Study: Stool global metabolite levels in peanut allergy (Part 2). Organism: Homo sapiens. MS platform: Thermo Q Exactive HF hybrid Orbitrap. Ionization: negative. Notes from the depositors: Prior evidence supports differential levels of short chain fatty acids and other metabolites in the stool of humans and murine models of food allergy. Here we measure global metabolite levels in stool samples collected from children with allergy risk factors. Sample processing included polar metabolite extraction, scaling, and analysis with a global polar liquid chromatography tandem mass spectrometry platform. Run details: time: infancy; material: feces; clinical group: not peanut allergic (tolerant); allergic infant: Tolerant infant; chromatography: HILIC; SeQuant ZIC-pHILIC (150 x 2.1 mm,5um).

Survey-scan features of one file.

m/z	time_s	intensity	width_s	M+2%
165.038	490	8.6e4	8	-
200.038	492	1.0e5	10	-
107.879	492	4.1e4	15	-
126.904	493	2.7e5	12	-
173.056	493	1.4e5	16	-
310.114	493	1.3e5	12	-
281.249	493	1.2e5	26	-
365.126	493	1.1e5	6	-
131.071	493	8.8e4	15	-
159.066	493	7.9e4	5	-
143.034	493	3.9e4	8	-
148.010	495	1.7e5	13	-
119.010	495	1.7e5	13	-
148.075	495	1.6e5	13	-
290.093	495	1.5e5	10	-
283.264	495	1.1e5	37	-
176.002	495	1.1e5	10	-
116.035	495	8.4e4	13	-
94.029	495	7.6e4	13	-
114.935	495	6.8e4	18	-
146.013	495	6.1e4	10	-
130.050	495	5.6e4	12	-
233.154	495	4.6e4	13	-
203.134	496	2.5e5	16	-
220.178	496	1.9e5	21	-
216.099	496	1.8e5	12	-
204.030	496	1.4e5	11	-
360.098	496	1.2e5	10	-
230.103	496	1.2e5	14	-
161.045	496	1.2e5	10	-
235.170	496	9.8e4	6	-
289.060	496	9.6e4	6	-
135.044	496	7.4e4	21	-
93.000	496	6.7e4	5	-
199.170	496	6.7e4	17	-
197.045	496	5.9e4	5	-
126.904	498	3.0e5	8	-
129.019	498	2.5e5	13	-
174.016	498	2.1e5	14	-
300.349	498	1.9e5	12	-
407.172	498	1.9e5	11	-
102.019	498	1.5e5	6	-
315.040	498	1.3e5	8	-
204.079	498	1.2e5	8	-
317.069	498	1.0e5	13	-
126.986	498	9.3e4	11	-
247.063	498	9.1e4	8	-
127.039	498	7.6e4	8	-
116.050	498	6.6e4	9	-
430.158	498	6.1e4	10	-
349.091	498	5.8e4	6	-
389.133	498	5.5e4	13	-
189.088	500	2.5e5	26	-
203.029	500	2.3e5	16	-
117.055	500	1.3e5	24	-
203.136	500	1.0e5	14	-
96.969	500	9.0e4	24	-
429.155	500	8.4e4	8	-
89.009	500	6.9e4	33	-
375.070	500	6.6e4	6	-
201.088	500	6.5e4	53	-
129.055	500	6.3e4	11	-
217.083	500	5.4e4	13	-
119.058	500	5.4e4	13	-
387.074	500	4.6e4	6	-
270.066	500	4.6e4	9	-
91.039	500	4.1e4	6	-
77.943	500	3.9e4	8	-
215.103	501	2.6e5	31	-
164.071	501	1.1e5	8	-
167.034	501	8.5e4	13	-
99.044	501	8.4e4	13	-
162.568	501	8.2e4	11	-
99.007	501	7.9e4	16	-
321.100	501	7.0e4	14	-
190.080	501	6.9e4	27	-
189.659	501	6.5e4	8	-
131.034	501	6.4e4	6	-
363.110	501	4.5e4	8	-
85.028	501	4.5e4	19	-
92.021	501	4.3e4	13	-
129.091	501	4.2e4	26	-
346.081	503	2.2e5	11	-
102.019	503	1.4e5	8	-
259.130	503	1.0e5	28	-
201.124	503	8.5e4	16	-
204.080	503	8.4e4	9	-
235.072	503	7.4e4	28	-
95.979	503	7.2e4	14	-
89.038	503	7.1e4	24	-
90.027	503	6.4e4	43	-
229.083	503	6.2e4	13	-
115.039	503	6.1e4	16	-
219.051	503	6.0e4	21	-
207.087	503	5.8e4	13	-
226.068	503	4.5e4	19	-
313.114	503	4.2e4	13	-
194.056	503	4.1e4	6	-
74.024	503	3.8e4	13	-
410.130	504	1.7e5	14	-
369.103	504	1.3e5	11	-
113.035	504	1.2e5	21	-
108.049	504	1.1e5	9	-
343.125	504	1.0e5	14	-
131.071	504	7.0e4	9	-
127.039	504	6.8e4	11	-
176.056	504	6.3e4	25	-
392.137	504	5.8e4	26	-
197.081	504	5.8e4	13	-
239.059	504	4.6e4	8	-
135.066	504	4.2e4	29	-
125.035	504	4.2e4	9	-
309.119	504	3.7e4	11	-
406.112	506	1.5e5	11	-
424.172	506	1.3e5	13	-
121.029	506	1.1e5	18	-
150.048	506	9.9e4	11	-
207.050	506	9.8e4	13	-
87.008	506	6.3e4	13	-
265.057	506	5.8e4	9	-
140.035	506	4.8e4	8	-
292.104	507	2.5e5	14	-
71.013	507	1.8e5	10	-
175.024	507	1.5e5	13	-
164.071	507	1.2e5	44	-
241.108	507	1.2e5	28	-
143.071	507	1.1e5	56	-
155.046	507	5.8e4	8	-
136.040	507	5.7e4	6	-
351.110	507	5.1e4	16	-
94.963	507	4.5e4	21	-
513.194	507	4.5e4	15	-
380.167	507	4.4e4	7	-
117.019	507	3.9e4	16	-
214.071	507	3.7e4	9	-
99.008	509	2.1e5	12	-
179.099	509	1.5e5	16	-
179.013	509	9.8e4	15	-
131.034	509	9.5e4	15	-
161.045	509	9.4e4	16	-
185.093	509	9.1e4	39	-
131.071	509	6.7e4	7	-
221.086	509	6.1e4	16	-
120.037	509	6.0e4	13	-
260.078	509	5.0e4	12	-
74.990	509	4.4e4	65	-
186.025	509	3.9e4	5	-
174.077	509	3.7e4	21	-
115.076	511	8.8e4	23	-
95.979	511	7.8e4	16	-
72.992	511	6.1e4	37	-
331.089	511	5.7e4	22	-
159.066	511	5.6e4	12	-
137.104	511	4.9e4	17	-
135.045	511	4.8e4	21	-
98.023	511	4.3e4	18	-
266.089	511	3.8e4	8	-
364.136	511	3.7e4	10	-
185.045	511	3.7e4	8	-
108.050	511	3.6e4	8	-
136.040	511	3.6e4	8	-
71.013	512	2.8e5	13	-
171.066	512	1.9e5	15	-
150.991	512	1.2e5	10	-
410.178	512	8.6e4	16	-
121.050	512	7.9e4	13	-
182.043	512	5.7e4	12	-
314.055	512	5.4e4	15	-
83.013	512	5.3e4	26	-
99.044	512	4.6e4	5	-
123.901	512	4.3e4	15	-
98.024	512	4.2e4	29	-
115.039	512	4.0e4	22	-
125.035	512	3.9e4	7	-
151.059	514	2.0e5	14	-
441.173	514	1.8e5	16	-
147.049	514	8.2e4	18	-
83.013	514	7.7e4	22	-
124.991	514	7.0e4	7	-
134.028	514	5.7e4	16	-
96.976	514	4.1e4	21	-
142.996	514	4.0e4	20	-
233.078	516	2.1e5	15	-
277.129	516	1.2e5	16	-
140.035	516	8.8e4	12	-
154.062	516	7.9e4	22	-
131.090	516	7.2e4	9	-
298.079	516	6.1e4	11	-
103.998	516	5.2e4	17	-
449.158	516	4.3e4	13	-
94.996	516	4.2e4	24	-
259.119	516	3.9e4	31	-
147.029	518	1.9e5	14	-
315.095	518	1.7e5	20	-
173.008	518	1.4e5	17	-
152.023	518	1.4e5	17	-
303.060	518	1.2e5	15	-
113.035	518	1.1e5	19	-
219.077	518	9.4e4	18	-
235.008	518	7.1e4	18	-
